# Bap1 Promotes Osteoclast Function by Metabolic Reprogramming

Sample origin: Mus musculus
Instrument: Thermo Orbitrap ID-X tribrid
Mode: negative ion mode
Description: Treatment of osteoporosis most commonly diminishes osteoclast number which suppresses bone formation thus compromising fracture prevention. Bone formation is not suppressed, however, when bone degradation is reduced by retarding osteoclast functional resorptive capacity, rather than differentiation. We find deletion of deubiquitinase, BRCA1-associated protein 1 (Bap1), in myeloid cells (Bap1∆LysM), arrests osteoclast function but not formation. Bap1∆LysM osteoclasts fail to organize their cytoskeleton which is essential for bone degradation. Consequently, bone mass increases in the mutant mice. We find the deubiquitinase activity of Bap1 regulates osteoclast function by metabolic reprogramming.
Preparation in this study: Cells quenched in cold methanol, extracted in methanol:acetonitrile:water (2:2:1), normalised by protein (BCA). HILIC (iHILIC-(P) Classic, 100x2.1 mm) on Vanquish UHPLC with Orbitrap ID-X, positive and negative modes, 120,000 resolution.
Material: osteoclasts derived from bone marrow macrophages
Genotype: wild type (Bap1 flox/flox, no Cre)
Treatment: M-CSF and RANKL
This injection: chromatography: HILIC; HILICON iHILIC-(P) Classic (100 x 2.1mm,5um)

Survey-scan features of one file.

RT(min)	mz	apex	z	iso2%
3.91	174.986	2.1e3	-	-
3.91	169.064	2.1e3	-	-
3.94	854.382	3.5e4	1	-
3.94	854.393	3.4e4	1	-
3.94	426.691	3.3e4	2	-
3.94	332.916	1.2e4	-	-
3.94	497.238	1.2e4	1	-
3.94	248.054	1.1e4	-	-
3.94	524.246	1.1e4	-	-
3.94	595.139	7.9e3	-	-
3.94	174.964	6.6e3	-	-
3.94	254.698	5.6e3	-	-
3.94	97.973	4.3e3	-	-
3.94	251.945	4.2e3	-	-
3.94	345.141	3.6e3	-	-
3.94	217.030	3.5e3	-	-
3.94	247.061	3.2e3	-	-
3.94	234.931	2.9e3	-	-
3.94	300.186	2.8e3	-	-
3.94	138.860	2.7e3	-	-
3.94	201.088	1.9e3	-	-
3.94	208.993	1.8e3	-	-
3.97	93.009	3.3e4	-	-
3.97	229.049	3.1e4	-	-
3.97	196.065	2.4e4	-	-
3.97	276.932	1.9e4	-	-
3.97	252.942	1.6e4	-	-
3.97	197.958	9.2e3	-	-
3.97	231.046	8.9e3	-	-
3.97	369.178	7.2e3	-	-
3.97	254.939	5.6e3	-	-
3.97	225.099	4.8e3	-	-
3.97	160.061	4.0e3	-	-
3.97	258.110	3.3e3	-	-
3.97	356.915	3.0e3	-	-
3.97	293.207	3.0e3	-	-
3.97	205.029	2.7e3	-	-
3.97	199.097	2.4e3	-	-
3.97	268.130	2.4e3	-	-
3.97	178.054	2.1e3	-	-
4.00	72.943	1.9e4	-	-
4.00	205.075	4.3e3	-	-
4.00	146.025	3.0e3	-	-
4.00	257.925	2.9e3	-	-
4.00	226.013	2.7e3	-	-
4.00	176.961	2.2e3	-	-
4.00	127.943	2.2e3	-	-
4.02	196.038	4.0e3	-	-
4.02	303.069	3.7e3	-	-
4.02	132.946	3.3e3	-	-
4.05	91.022	3.9e4	-	-
4.05	198.954	3.3e4	-	-
4.05	342.097	1.9e4	-	-
4.05	350.109	1.9e4	-	-
4.05	304.063	1.2e4	-	-
4.05	256.094	1.1e4	-	-
4.05	685.197	9.5e3	-	-
4.05	356.182	7.7e3	-	-
4.05	280.088	6.0e3	-	-
4.05	549.319	4.7e3	-	-
4.05	217.108	3.4e3	-	-
4.05	199.954	3.4e3	-	-
4.05	564.277	3.1e3	-	-
4.05	130.996	3.0e3	-	-
4.05	99.970	2.9e3	-	-
4.05	113.989	2.5e3	-	-
4.08	246.057	3.6e4	-	-
4.08	94.925	3.5e4	-	-
4.08	182.057	2.7e4	-	-
4.08	320.092	2.4e4	-	-
4.08	222.098	1.8e4	-	-
4.08	278.091	1.6e4	-	-
4.08	360.033	8.6e3	-	-
4.08	720.875	7.0e3	2	-
4.08	152.996	6.8e3	-	-
4.08	400.184	6.7e3	-	-
4.08	501.231	6.4e3	-	-
4.08	236.079	5.6e3	-	-
4.08	197.024	4.5e3	-	-
4.08	386.086	3.9e3	-	-
4.08	326.072	3.9e3	-	-
4.08	513.342	3.8e3	-	-
4.08	154.062	3.2e3	-	-
4.08	319.241	3.1e3	-	-
4.08	138.067	3.1e3	-	-
4.08	447.209	2.7e3	-	-
4.08	231.087	2.3e3	-	-
4.08	136.052	2.3e3	-	-
4.08	173.968	2.0e3	-	-
4.11	175.072	1.3e4	-	-
4.11	233.078	1.1e4	-	-
4.11	179.050	1.1e4	-	-
4.11	534.295	8.4e3	-	-
4.11	294.109	7.5e3	-	-
4.11	358.173	6.3e3	-	-
4.11	96.972	4.9e3	-	-
4.11	362.030	4.3e3	-	-
4.11	370.173	3.7e3	-	-
4.11	214.028	3.7e3	-	-
4.11	211.049	3.4e3	-	-
4.11	158.046	2.9e3	-	-
4.11	557.295	2.9e3	-	-
4.11	179.054	2.7e3	-	-
4.11	220.083	2.6e3	-	-
4.11	429.211	2.6e3	-	-
4.14	208.029	1.8e4	-	-
4.14	331.126	1.5e4	-	-
4.14	272.054	1.1e4	-	-
4.14	195.976	1.1e4	-	-
4.14	500.309	1.0e4	-	-
4.14	288.778	9.6e3	-	-
4.14	330.167	8.9e3	-	-
4.14	648.838	7.9e3	-	-
4.14	356.157	7.2e3	-	-
4.14	425.125	6.2e3	-	-
4.14	494.276	5.6e3	-	-
4.14	125.097	4.6e3	-	-
4.14	197.973	4.6e3	-	-
4.14	290.775	4.0e3	-	-
4.14	299.136	3.4e3	-	-
4.14	343.162	2.9e3	-	-
4.17	70.946	2.7e4	-	-
4.17	142.973	2.3e4	-	-
4.17	140.976	2.2e4	-	-
4.17	157.062	1.4e4	-	-
4.17	287.136	1.4e4	-	-
4.17	87.973	1.4e4	-	-
4.17	346.162	1.2e4	-	-
4.17	89.970	1.0e4	-	-
4.17	272.125	1.0e4	-	-
4.17	131.046	1.0e4	-	-
4.17	209.033	1.0e4	-	-
4.17	725.415	9.5e3	-	-
4.17	329.146	8.7e3	-	-
4.17	125.946	7.8e3	-	-
4.17	322.108	7.5e3	-	-
4.17	325.151	7.5e3	-	-
4.17	167.023	7.1e3	-	-
4.17	291.210	6.5e3	-	-
4.17	144.970	6.5e3	-	-
4.17	123.949	5.8e3	-	-
4.17	413.204	5.8e3	-	-
4.17	638.279	5.5e3	-	-
4.17	374.139	4.9e3	-	-
4.17	111.056	4.5e3	-	-
4.17	74.940	4.0e3	-	-
4.17	191.013	3.9e3	-	-
4.17	360.177	3.5e3	-	-
4.17	108.920	3.1e3	-	-
4.17	393.227	2.5e3	-	-
4.17	138.056	1.5e3	-	-
4.17	194.046	1.5e3	-	-
4.20	205.083	3.8e4	-	-
4.20	145.062	3.2e4	-	-
4.20	581.293	2.7e4	-	-
4.20	162.982	2.3e4	-	-
4.20	313.152	1.4e4	-	-
4.20	585.252	1.2e4	-	-
4.20	293.114	1.2e4	-	-
4.20	307.128	1.1e4	-	-
4.20	180.067	1.1e4	-	-
4.20	179.056	9.0e3	-	-
4.20	399.189	8.5e3	-	-
4.20	164.012	7.8e3	-	-
4.20	797.439	6.1e3	-	-
4.20	68.996	5.6e3	-	-
4.20	238.007	4.5e3	-	-
4.20	118.992	4.1e3	-	-
4.20	162.077	3.0e3	-	-
4.23	89.024	3.7e4	-	-
4.23	80.965	3.4e4	-	-
4.23	178.051	3.0e4	-	-
4.23	290.088	2.9e4	-	-
4.23	94.925	2.5e4	-	-
4.23	342.096	2.1e4	2	-
4.23	382.082	2.1e4	-	-
4.23	245.114	2.0e4	-	-
4.23	246.110	1.9e4	-	-
4.23	118.051	1.8e4	-	-
4.23	302.136	1.8e4	-	-
4.23	290.100	1.8e4	-	-
4.23	239.004	1.8e4	-	-
4.23	243.062	1.7e4	-	-
4.23	209.024	1.7e4	-	-
4.23	227.104	1.6e4	-	-
4.23	685.203	1.5e4	1	-
4.23	102.020	1.5e4	-	-
4.23	402.098	1.1e4	-	-
4.23	163.025	1.0e4	-	-
4.23	149.045	1.0e4	-	-
4.23	232.094	9.0e3	-	-
4.23	202.083	8.9e3	-	-
4.23	207.051	7.4e3	-	-
4.23	410.114	6.7e3	-	-
4.23	417.199	5.3e3	-	-
4.23	273.121	5.3e3	-	-
4.23	279.099	5.1e3	-	-
4.23	136.007	4.2e3	-	-
4.23	342.142	3.9e3	-	-
4.23	164.035	3.7e3	-	-
